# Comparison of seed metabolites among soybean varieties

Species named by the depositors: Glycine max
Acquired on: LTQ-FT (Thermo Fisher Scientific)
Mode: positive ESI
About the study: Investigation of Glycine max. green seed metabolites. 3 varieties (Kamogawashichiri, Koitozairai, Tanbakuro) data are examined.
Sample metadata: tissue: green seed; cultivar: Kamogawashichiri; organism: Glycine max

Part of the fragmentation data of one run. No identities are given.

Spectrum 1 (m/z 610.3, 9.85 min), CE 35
195.2(140)
236.3(81)
365.4(100)
366.3(54)
368.4(76)
397.2(999)
398.3(255)
436.2(127)
448.2(962)
449.3(226)
450.4(42)
577.4(199)
578.4(86)

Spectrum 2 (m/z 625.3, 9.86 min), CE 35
195.2(46)
381.4(95)
395.2(124)
396.4(73)
411.2(60)
413.3(577)
414.4(62)
431.5(76)
432.3(81)
448.3(46)
593.4(86)
594.4(72)
607.4(999)
608.4(371)

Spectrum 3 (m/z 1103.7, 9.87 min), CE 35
485.4(183)
486.5(118)
607.3(120)
647.5(184)
648.4(85)
665.4(999)
666.4(381)
892.4(153)
893.4(77)
1043.5(266)
1044.5(151)
1045.6(73)
1083.7(269)
1084.7(86)

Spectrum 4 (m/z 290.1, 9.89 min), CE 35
143.1(79)
161.1(999)
162.2(63)
201.2(66)
272.2(65)

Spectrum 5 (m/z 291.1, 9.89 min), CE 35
143.1(75)
161.1(999)
162.2(65)
201.2(51)
272.2(58)

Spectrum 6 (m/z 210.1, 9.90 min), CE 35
175.0(75)
193.0(999)

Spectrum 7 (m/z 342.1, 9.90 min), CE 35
133.1(150)
150.1(999)

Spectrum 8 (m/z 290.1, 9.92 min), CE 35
143.2(72)
161.1(999)
162.1(66)
201.2(48)
272.2(86)

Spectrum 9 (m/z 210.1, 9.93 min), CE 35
175.0(66)
193.0(999)
194.0(53)

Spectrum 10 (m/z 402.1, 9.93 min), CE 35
205.2(530)
210.2(853)
228.2(302)
240.2(436)
270.5(239)
274.3(520)
286.9(213)
365.1(203)
367.2(181)
373.1(185)
374.8(479)
383.2(999)
384.0(445)
385.4(457)

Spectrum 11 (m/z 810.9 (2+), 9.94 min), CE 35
666.2(180)
680.1(552)
681.2(115)
722.6(164)
736.6(999)
737.5(182)
787.9(102)
788.6(99)
793.3(97)
1065.7(70)
1164.7(199)
1165.7(101)
1221.6(75)
1222.6(65)

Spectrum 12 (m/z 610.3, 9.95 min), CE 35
195.1(135)
236.2(60)
365.2(102)
368.3(107)
397.3(973)
398.4(255)
399.4(44)
436.2(121)
448.3(999)
449.3(257)
450.4(41)
577.4(253)
578.4(93)

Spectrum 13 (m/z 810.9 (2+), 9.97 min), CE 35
666.2(152)
680.1(637)
681.1(124)
722.7(161)
736.6(999)
737.6(172)
787.8(84)
788.5(93)
793.2(97)
1065.6(103)
1066.5(57)
1164.7(221)
1165.7(103)
1221.6(83)

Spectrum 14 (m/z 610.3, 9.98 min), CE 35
195.2(126)
236.2(65)
365.2(131)
366.2(54)
368.3(106)
397.3(999)
398.3(225)
399.3(40)
436.3(112)
448.3(880)
449.3(200)
450.3(41)
577.4(197)
578.4(62)

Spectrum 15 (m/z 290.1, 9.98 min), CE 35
143.1(77)
161.1(999)
162.1(70)
201.1(60)
272.1(93)

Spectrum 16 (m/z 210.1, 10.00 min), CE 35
175.1(66)
193.0(999)
194.0(51)

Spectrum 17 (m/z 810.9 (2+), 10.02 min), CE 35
666.2(322)
680.1(999)
681.2(185)
722.6(310)
723.6(107)
736.4(901)
737.1(901)
738.0(100)
788.2(216)
793.2(112)
1065.6(150)
1164.6(314)
1165.6(219)
1221.7(170)

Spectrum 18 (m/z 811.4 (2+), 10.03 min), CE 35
666.2(254)
680.2(999)
681.2(165)
722.7(272)
736.4(940)
737.1(945)
788.0(136)
788.6(153)
793.2(89)
1065.6(133)
1164.6(303)
1165.6(154)
1221.7(119)
1222.7(99)

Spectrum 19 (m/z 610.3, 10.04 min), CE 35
195.2(169)
236.4(77)
365.3(117)
366.3(52)
368.4(107)
397.3(999)
398.3(259)
436.2(127)
448.3(909)
449.3(250)
577.3(216)
578.4(138)

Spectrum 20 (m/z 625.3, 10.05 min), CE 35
195.2(47)
294.3(43)
363.3(48)
381.3(98)
395.3(100)
411.3(64)
412.5(43)
413.3(554)
414.3(122)
593.2(153)
594.3(55)
607.4(999)
608.4(421)

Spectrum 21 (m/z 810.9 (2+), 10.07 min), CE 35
666.1(328)
680.1(999)
681.1(258)
722.7(244)
736.4(874)
737.1(957)
738.0(108)
788.1(228)
789.0(94)
1164.6(281)
1165.7(219)
1166.7(95)
1221.7(172)
1222.7(132)

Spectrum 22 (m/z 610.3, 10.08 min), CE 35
195.2(187)
236.2(73)
365.3(112)
368.3(108)
396.3(64)
397.3(999)
398.3(219)
436.2(110)
448.3(956)
449.3(228)
450.4(41)
577.4(252)
578.4(73)

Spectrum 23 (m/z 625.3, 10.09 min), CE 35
195.2(76)
381.4(83)
395.4(150)
396.3(45)
411.4(58)
413.3(576)
414.3(182)
436.4(60)
448.3(80)
593.4(89)
607.3(999)
608.3(282)

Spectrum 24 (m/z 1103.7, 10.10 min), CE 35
485.4(119)
486.3(87)
607.5(101)
632.5(63)
647.4(223)
648.4(78)
665.4(999)
666.4(358)
892.4(101)
893.5(116)
1043.5(311)
1044.4(237)
1083.6(149)
1084.6(116)

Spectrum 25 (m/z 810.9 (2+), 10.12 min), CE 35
666.1(179)
679.8(378)
680.6(399)
722.4(88)
723.1(66)
736.6(999)
737.6(195)
788.3(191)
793.3(113)
1065.6(94)
1164.6(196)
1165.6(87)
1221.7(86)
1222.8(61)

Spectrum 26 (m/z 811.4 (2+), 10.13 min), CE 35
666.1(143)
679.9(380)
680.5(237)
681.2(106)
722.4(62)
723.2(89)
736.6(999)
737.5(273)
788.1(215)
793.7(86)
1065.5(73)
1164.6(175)
1165.6(105)
1222.6(63)

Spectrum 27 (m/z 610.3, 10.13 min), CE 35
195.2(153)
236.3(90)
365.3(145)
366.3(45)
368.4(88)
396.3(49)
397.3(916)
398.3(259)
436.2(122)
437.3(44)
448.3(999)
449.3(218)
577.3(245)
578.5(103)

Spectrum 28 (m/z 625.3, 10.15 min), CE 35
195.3(49)
381.3(82)
382.3(56)
395.4(215)
396.4(72)
411.4(42)
413.3(574)
414.4(163)
593.3(168)
594.3(67)
607.3(999)
608.4(392)

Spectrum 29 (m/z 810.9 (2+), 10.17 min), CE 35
666.2(181)
680.1(599)
681.2(108)
722.7(146)
736.6(999)
737.5(147)
788.3(190)
793.3(106)
994.5(59)
1065.6(76)
1164.6(186)
1165.6(104)
1221.7(69)
1222.7(77)

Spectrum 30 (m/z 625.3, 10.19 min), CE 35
195.2(60)
363.3(51)
381.2(102)
395.4(104)
396.3(96)
411.2(72)
413.3(420)
414.3(117)
448.3(43)
593.4(108)
594.4(53)
607.4(999)
608.3(450)

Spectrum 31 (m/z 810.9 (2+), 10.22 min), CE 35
666.2(186)
679.9(394)
680.6(334)
722.4(77)
723.0(120)
728.7(79)
736.7(999)
737.6(214)
788.1(138)
793.4(86)
1065.5(86)
1164.6(207)
1165.7(102)
1221.6(115)

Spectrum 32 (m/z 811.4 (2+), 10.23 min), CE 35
665.9(86)
666.7(65)
679.9(367)
680.7(362)
722.6(132)
736.7(999)
737.5(171)
788.2(184)
793.2(100)
794.2(58)
1065.5(75)
1164.6(193)
1165.7(134)
1221.7(72)

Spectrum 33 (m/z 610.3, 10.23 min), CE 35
174.2(49)
195.2(161)
236.3(89)
365.3(98)
366.2(47)
368.3(116)
397.3(983)
398.3(229)
399.4(44)
436.3(107)
448.3(999)
449.3(190)
577.4(203)
578.3(71)

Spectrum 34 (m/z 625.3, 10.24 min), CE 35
195.3(73)
363.4(44)
381.3(86)
395.3(190)
411.3(119)
413.4(462)
414.3(121)
448.3(43)
593.4(149)
594.3(54)
607.4(999)
608.4(310)

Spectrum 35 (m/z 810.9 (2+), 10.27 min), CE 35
666.1(167)
680.2(645)
681.1(120)
722.4(93)
723.1(106)
736.7(999)
737.6(228)
787.9(113)
788.6(92)
793.2(73)
1065.5(84)
1164.6(198)
1165.6(169)
1221.6(77)

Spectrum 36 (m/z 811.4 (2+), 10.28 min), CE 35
666.1(155)
680.1(568)
681.0(96)
722.4(93)
723.2(98)
736.6(999)
737.6(203)
788.2(181)
793.3(93)
1065.6(81)
1164.7(178)
1165.7(107)
1221.7(84)
1222.7(68)

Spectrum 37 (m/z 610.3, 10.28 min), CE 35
195.2(144)
236.2(85)
365.2(129)
366.3(44)
368.2(101)
397.2(965)
398.3(225)
436.2(139)
448.3(999)
449.4(201)
450.3(46)
577.3(209)
578.4(77)

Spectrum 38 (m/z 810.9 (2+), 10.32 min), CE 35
665.8(115)
666.5(95)
680.1(661)
681.1(112)
722.5(138)
723.4(98)
736.6(999)
737.6(208)
788.0(118)
788.7(113)
1065.5(86)
1164.6(214)
1165.7(126)
1221.7(94)

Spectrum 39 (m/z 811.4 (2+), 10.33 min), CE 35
666.1(127)
679.8(326)
680.6(297)
722.7(188)
727.9(58)
736.6(999)
737.7(193)
788.2(176)
793.3(91)
1065.5(91)
1164.6(193)
1165.5(124)
1221.7(85)
1222.7(56)

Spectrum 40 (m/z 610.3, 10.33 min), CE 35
195.2(147)
236.2(103)
365.2(115)
368.3(130)
395.3(45)
396.2(56)
397.3(985)
398.3(294)
436.2(169)
448.3(999)
449.4(266)
450.3(47)
577.4(259)
578.4(76)

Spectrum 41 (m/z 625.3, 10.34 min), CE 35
195.1(68)
381.3(92)
395.5(129)
411.3(68)
412.7(94)
413.3(374)
414.5(96)
593.4(131)
607.3(999)
608.3(214)

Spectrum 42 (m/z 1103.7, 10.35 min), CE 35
339.2(102)
485.4(125)
486.5(110)
647.4(272)
665.3(999)
666.4(388)
667.4(86)
892.4(182)
893.4(76)
1043.4(335)
1044.5(199)
1045.6(87)
1083.7(222)
1084.8(131)

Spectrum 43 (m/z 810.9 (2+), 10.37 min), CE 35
666.2(170)
679.9(347)
680.5(327)
722.5(108)
723.2(73)
736.7(999)
737.7(155)
787.9(89)
788.8(69)
793.1(72)
1065.6(84)
1164.7(169)
1165.7(100)
1221.7(79)

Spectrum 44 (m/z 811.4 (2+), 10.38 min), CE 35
666.1(135)
680.1(495)
681.0(115)
722.7(128)
727.8(58)
736.7(999)
737.6(161)
788.2(147)
789.2(55)
793.3(77)
1065.5(76)
1164.6(223)
1165.7(91)
1221.7(81)

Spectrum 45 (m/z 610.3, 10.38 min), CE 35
195.1(159)
236.2(83)
365.3(148)
366.3(44)
368.2(101)
396.6(104)
397.3(989)
398.3(236)
436.1(121)
448.3(999)
449.3(284)
577.3(254)
578.4(83)
592.2(45)

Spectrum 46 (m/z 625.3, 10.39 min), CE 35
195.2(44)
381.3(113)
395.4(210)
411.4(85)
413.3(628)
414.4(142)
593.5(113)
607.4(999)
608.4(422)

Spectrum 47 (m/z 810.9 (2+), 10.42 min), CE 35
666.0(228)
680.1(879)
681.1(143)
722.7(210)
728.0(99)
736.5(999)
737.1(647)
738.1(79)
788.1(236)
793.5(131)
1065.6(125)
1164.6(307)
1165.6(139)
1221.6(117)

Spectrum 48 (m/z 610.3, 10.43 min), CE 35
195.2(146)
236.2(70)
365.2(150)
366.2(63)
368.3(62)
397.3(999)
398.3(242)
436.2(121)
448.3(826)
449.4(187)
577.3(214)
578.3(69)

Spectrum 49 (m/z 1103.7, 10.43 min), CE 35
485.3(152)
486.3(67)
607.4(82)
647.4(257)
648.4(91)
665.3(999)
666.4(429)
892.2(205)
893.6(124)
1043.4(358)
1044.5(220)
1045.7(121)
1083.7(211)
1084.7(144)

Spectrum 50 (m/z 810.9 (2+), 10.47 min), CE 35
666.1(235)
679.8(349)
680.6(374)
722.7(194)
736.6(999)
737.5(275)
788.1(157)
793.3(104)
1065.5(96)
1164.6(222)
1165.6(104)
1166.7(60)
1221.7(79)
1222.7(59)

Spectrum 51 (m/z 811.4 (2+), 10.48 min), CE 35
666.2(211)
679.8(325)
680.6(325)
722.4(67)
723.0(102)
736.7(999)
737.6(240)
788.2(159)
793.3(103)
1065.6(93)
1164.6(208)
1165.6(128)
1221.5(75)
1222.7(75)

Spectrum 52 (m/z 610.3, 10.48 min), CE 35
195.1(155)
236.2(83)
365.2(136)
366.3(46)
368.2(83)
397.2(929)
398.3(230)
436.2(132)
448.3(999)
449.4(258)
450.4(43)
577.4(228)
578.4(71)

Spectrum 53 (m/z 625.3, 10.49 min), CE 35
195.2(71)
381.5(110)
395.3(221)
396.3(48)
411.3(64)
413.3(638)
414.3(70)
448.2(40)
593.2(149)
607.4(999)
608.4(330)

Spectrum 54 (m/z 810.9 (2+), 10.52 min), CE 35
665.9(169)
666.6(120)
680.1(955)
681.0(237)
722.7(222)
727.6(79)
736.4(999)
737.1(831)
738.0(86)
788.2(200)
1065.6(149)
1164.7(271)
1165.7(154)
1221.7(121)

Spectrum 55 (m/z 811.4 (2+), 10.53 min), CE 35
665.8(75)
666.7(83)
680.1(524)
681.1(100)
722.4(82)
723.1(88)
736.6(999)
737.5(164)
788.0(136)
793.3(79)
1065.5(83)
1164.7(210)
1165.7(105)
1221.7(79)

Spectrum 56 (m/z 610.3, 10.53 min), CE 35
195.2(125)
224.3(42)
236.2(87)
365.3(145)
366.3(52)
368.3(133)
397.2(999)
398.3(225)
436.3(122)
448.3(921)
449.3(262)
450.3(49)
577.4(225)
578.4(79)

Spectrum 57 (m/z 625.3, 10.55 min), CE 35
195.1(91)
353.2(49)
381.3(96)
395.4(184)
396.3(64)
411.4(96)
413.3(663)
414.4(158)
450.4(63)
593.3(138)
594.3(79)
607.3(999)
608.3(485)

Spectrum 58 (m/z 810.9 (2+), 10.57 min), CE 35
665.9(117)
666.6(104)
680.1(541)
681.2(122)
722.6(150)
736.7(999)
737.5(147)
788.1(127)
793.7(56)
1065.5(96)
1066.5(56)
1164.6(206)
1165.6(120)
1221.6(99)

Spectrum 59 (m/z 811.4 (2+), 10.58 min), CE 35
665.9(127)
666.5(114)
680.2(832)
681.0(135)
722.7(163)
727.9(117)
736.4(999)
737.1(856)
788.1(233)
793.4(98)
1065.5(140)
1164.6(279)
1165.6(161)
1221.6(126)

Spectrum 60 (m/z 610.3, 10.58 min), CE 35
195.1(151)
236.3(79)
365.3(115)
366.3(43)
368.2(110)
395.3(45)
397.2(999)
398.3(229)
436.2(142)
448.3(995)
449.2(262)
577.4(242)
578.4(76)
592.4(44)
